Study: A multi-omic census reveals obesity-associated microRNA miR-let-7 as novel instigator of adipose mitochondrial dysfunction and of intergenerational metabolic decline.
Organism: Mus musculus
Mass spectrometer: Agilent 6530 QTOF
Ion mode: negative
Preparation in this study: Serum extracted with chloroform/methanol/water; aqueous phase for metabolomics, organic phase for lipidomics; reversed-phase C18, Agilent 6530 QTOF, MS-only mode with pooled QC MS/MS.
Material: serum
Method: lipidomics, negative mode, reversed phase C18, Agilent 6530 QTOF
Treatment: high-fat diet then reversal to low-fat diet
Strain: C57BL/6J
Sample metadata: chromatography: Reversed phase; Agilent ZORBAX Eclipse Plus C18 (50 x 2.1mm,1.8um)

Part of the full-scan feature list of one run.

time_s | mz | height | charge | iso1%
391 | 954.643 | 3.8e3 | 1 | 63
392 | 621.472 | 6.3e3 | - | -
392 | 817.625 | 3.4e3 | - | -
393 | 842.669 | 2.1e4 | 1 | 54
394 | 896.641 | 1.1e4 | 1 | 54
396 | 844.641 | 3.5e3 | - | -
396 | 605.477 | 2.6e4 | 1 | 41
397 | 845.674 | 5.2e4 | 1 | 55
397 | 1009.679 | 4.3e3 | 1 | 62
397 | 927.677 | 1.0e4 | 1 | 60
397 | 920.641 | 5.9e3 | 1 | 62
397 | 948.674 | 4.4e3 | 1 | 55
398 | 866.671 | 1.5e4 | 1 | 55
398 | 778.570 | 7.0e3 | 1 | 49
398 | 806.649 | 1.8e4 | 1 | 52
399 | 848.660 | 3.6e3 | - | -
400 | 800.660 | 1.5e4 | 1 | 47
400 | 768.634 | 1.5e4 | 1 | 54
400 | 828.657 | 1.3e4 | 1 | 55
401 | 910.659 | 3.3e3 | 1 | 60
401 | 1117.698 | 3.2e3 | - | -
401 | 871.690 | 8.2e4 | 1 | 55
401 | 953.692 | 1.4e4 | 1 | 65
401 | 848.645 | 5.1e3 | 1 | 61
401 | 882.636 | 4.1e3 | 1 | 61
402 | 1035.696 | 6.4e3 | 1 | 60
404 | 798.647 | 6.7e3 | 1 | 46
404 | 854.672 | 8.0e3 | 1 | 59
404 | 908.650 | 3.5e3 | 1 | 61
405 | 826.676 | 1.4e4 | 1 | 50
405 | 794.649 | 1.1e4 | 1 | 51
408 | 830.665 | 7.0e3 | 1 | 55
409 | 824.661 | 5.0e3 | 1 | 55
410 | 395.388 | 7.2e3 | 1 | 35
411 | 730.573 | 6.1e3 | 1 | 52
411 | 676.586 | 3.7e3 | 1 | 45
413 | 875.659 | 3.7e3 | - | -
414 | 874.667 | 6.1e3 | - | -
419 | 782.650 | 1.2e5 | 1 | 50
419 | 896.644 | 3.7e4 | 1 | 52
419 | 859.688 | 1.1e4 | 1 | 57
419 | 873.687 | 9.9e3 | - | -
419 | 828.656 | 5.7e3 | 1 | 58
419 | 579.392 | 5.0e3 | - | -
419 | 842.672 | 9.6e4 | 1 | 54
419 | 818.627 | 3.6e4 | 1 | 50
419 | 924.674 | 2.9e4 | 1 | 55
419 | 864.652 | 5.9e3 | 1 | 54
419 | 1173.759 | 3.5e3 | 1 | 74
420 | 942.643 | 7.6e3 | 1 | 64
420 | 902.693 | 7.5e3 | 1 | 57
421 | 814.676 | 4.2e3 | 1 | 55
422 | 845.652 | 2.3e4 | 1 | 73
423 | 868.687 | 6.0e4 | 1 | 56
423 | 898.693 | 9.5e3 | 1 | 54
423 | 928.707 | 5.3e3 | 1 | 65
423 | 854.671 | 4.4e3 | 1 | 63
424 | 808.666 | 7.6e4 | 1 | 57
424 | 844.654 | 2.9e4 | - | -
424 | 922.659 | 2.3e4 | 1 | 54
424 | 950.690 | 1.9e4 | 1 | 55
424 | 890.668 | 4.0e3 | 1 | 66
424 | 802.574 | 9.3e3 | 1 | 50
424 | 968.650 | 5.7e3 | 1 | 68
427 | 756.589 | 3.7e3 | 1 | 53
428 | 778.573 | 6.8e3 | - | -
428 | 804.590 | 1.1e4 | 1 | 51
430 | 680.615 | 5.3e3 | - | -
430 | 780.590 | 9.8e3 | 1 | 52
431 | 652.586 | 1.4e4 | 1 | 45
431 | 628.543 | 4.1e3 | 1 | 53
432 | 628.541 | 4.5e3 | 1 | 48
432 | 1175.776 | 1.5e4 | 1 | 83
438 | 678.602 | 3.2e4 | 1 | 45
438 | 654.565 | 8.7e3 | 1 | 51
438 | 732.575 | 6.1e3 | 1 | 39
438 | 618.581 | 4.6e3 | 1 | 46
439 | 873.705 | 2.3e4 | 1 | 57
439 | 955.708 | 5.4e3 | 1 | 73
439 | 859.672 | 3.8e3 | - | -
439 | 886.697 | 3.6e3 | - | -
440 | 796.665 | 2.3e4 | 1 | 55
440 | 856.687 | 1.8e4 | 1 | 54
440 | 832.642 | 7.4e3 | 1 | 57
440 | 910.661 | 6.8e3 | 1 | 57
440 | 938.690 | 6.0e3 | 1 | 58
441 | 828.691 | 6.5e3 | 1 | 58
444 | 826.676 | 4.2e3 | 1 | 54
447 | 694.632 | 3.7e3 | 1 | 54
449 | 752.602 | 3.6e3 | 1 | 62
449 | 674.584 | 3.7e3 | 1 | 44
450 | 698.628 | 9.4e3 | 1 | 51
450 | 638.606 | 5.5e3 | - | -
450 | 668.616 | 4.5e3 | 1 | 41
451 | 758.603 | 6.1e3 | 1 | 48
451 | 707.597 | 3.3e3 | - | -
451 | 704.618 | 1.7e4 | 1 | 53
451 | 680.587 | 6.9e3 | 1 | 69
453 | 642.558 | 3.3e3 | 1 | 44
454 | 666.604 | 1.0e4 | 1 | 42
454 | 724.644 | 1.2e4 | 1 | 51
454 | 700.605 | 4.7e3 | 1 | 64
454 | 664.622 | 7.4e3 | 1 | 49
454 | 778.616 | 5.0e3 | 1 | 55
458 | 692.619 | 9.4e3 | 1 | 49
458 | 668.588 | 3.9e3 | - | -
459 | 810.681 | 4.0e4 | 1 | 52
459 | 870.703 | 3.0e4 | 1 | 59
459 | 846.658 | 1.4e4 | 1 | 57
459 | 924.674 | 1.3e4 | 1 | 53
459 | 952.706 | 9.1e3 | 1 | 64
459 | 900.713 | 5.1e3 | 1 | 53
459 | 970.666 | 4.2e3 | 1 | 74
460 | 873.683 | 8.1e3 | 1 | 56
461 | 984.741 | 3.7e3 | 1 | 75
467 | 709.650 | 3.4e3 | - | -
469 | 712.643 | 8.1e3 | 1 | 44
469 | 652.622 | 4.5e3 | 1 | 52
469 | 986.758 | 3.5e3 | 1 | 67
470 | 529.461 | 3.2e5 | 1 | 37
471 | 735.594 | 5.3e3 | - | -
472 | 680.618 | 1.6e5 | 1 | 44
472 | 656.574 | 3.5e4 | 1 | 47
472 | 666.603 | 6.0e3 | 1 | 42
472 | 620.597 | 1.9e4 | 1 | 50
473 | 734.591 | 1.0e4 | - | -
474 | 711.627 | 3.9e3 | - | -
476 | 683.598 | 2.4e4 | - | -
476 | 706.634 | 1.3e5 | 1 | 49
476 | 684.592 | 1.8e4 | 1 | 40
476 | 646.612 | 1.7e4 | 1 | 50
476 | 736.643 | 6.1e3 | 1 | 52
477 | 709.615 | 1.7e4 | 1 | 62
477 | 760.606 | 1.3e4 | - | -
478 | 761.609 | 7.0e3 | - | -
482 | 527.445 | 3.8e4 | 1 | 41
485 | 682.625 | 1.1e4 | - | -
486 | 248.960 | 3.7e3 | - | -
488 | 667.642 | 3.3e3 | - | -
488 | 780.632 | 4.3e3 | 1 | 54
489 | 726.659 | 9.7e3 | 1 | 52
489 | 666.638 | 6.8e3 | - | -
489 | 702.615 | 4.1e3 | 1 | 49
490 | 709.643 | 4.1e3 | - | -
491 | 752.675 | 3.5e3 | 1 | 54
491 | 748.606 | 4.4e3 | 1 | 56
492 | 694.634 | 3.4e4 | 1 | 48
492 | 670.589 | 1.1e4 | 1 | 44
492 | 1012.773 | 3.8e3 | 1 | 69
492 | 697.618 | 5.8e3 | 1 | 50
493 | 634.612 | 4.5e3 | 1 | 51
493 | 988.775 | 3.8e3 | 1 | 59
502 | 736.680 | 3.4e3 | - | -
511 | 708.650 | 7.9e4 | 1 | 50
511 | 684.605 | 2.4e4 | 1 | 49
511 | 711.632 | 1.3e4 | 1 | 48
511 | 648.628 | 1.1e4 | 1 | 47
511 | 762.621 | 9.7e3 | 1 | 57
511 | 738.662 | 4.6e3 | 1 | 59
521 | 724.680 | 3.9e3 | 1 | 52
523 | 722.665 | 3.4e3 | 1 | 55
532 | 248.960 | 5.2e3 | - | -
532 | 805.985 | 4.2e3 | 1 | 31
538 | 738.696 | 5.2e3 | 1 | 55
557 | 218.006 | 4.9e3 | - | -
558 | 141.113 | 3.0e4 | - | -
562 | 374.993 | 3.4e3 | - | -
584 | 141.113 | 3.1e4 | - | -
606 | 456.995 | 3.3e3 | - | -
607 | 422.130 | 3.3e3 | - | -
654 | 283.031 | 3.6e3 | - | -
659 | 538.998 | 3.8e3 | - | -
669 | 265.147 | 5.1e3 | - | -
671 | 305.214 | 5.5e3 | 1 | 20
672 | 309.174 | 3.6e3 | - | -
673 | 321.000 | 3.4e3 | - | -
674 | 311.168 | 3.2e3 | - | -
683 | 703.004 | 3.4e3 | - | -
711 | 155.001 | 3.2e3 | - | -
725 | 305.215 | 4.4e3 | - | -
725 | 155.005 | 3.3e3 | - | -
753 | 288.015 | 3.5e3 | - | -
754 | 288.011 | 3.5e3 | - | -
773 | 288.014 | 4.3e3 | - | -
795 | 288.013 | 4.8e3 | - | -
805 | 288.009 | 5.1e3 | - | -
815 | 288.011 | 5.3e3 | - | -
834 | 447.017 | 3.6e3 | - | -
838 | 288.012 | 5.8e3 | - | -
841 | 447.031 | 3.3e3 | - | -
846 | 447.016 | 3.4e3 | - | -
846 | 551.215 | 3.4e3 | - | -
852 | 447.033 | 3.2e3 | 1 | 39
856 | 447.016 | 3.4e3 | - | -
858 | 288.012 | 5.5e3 | 1 | 33
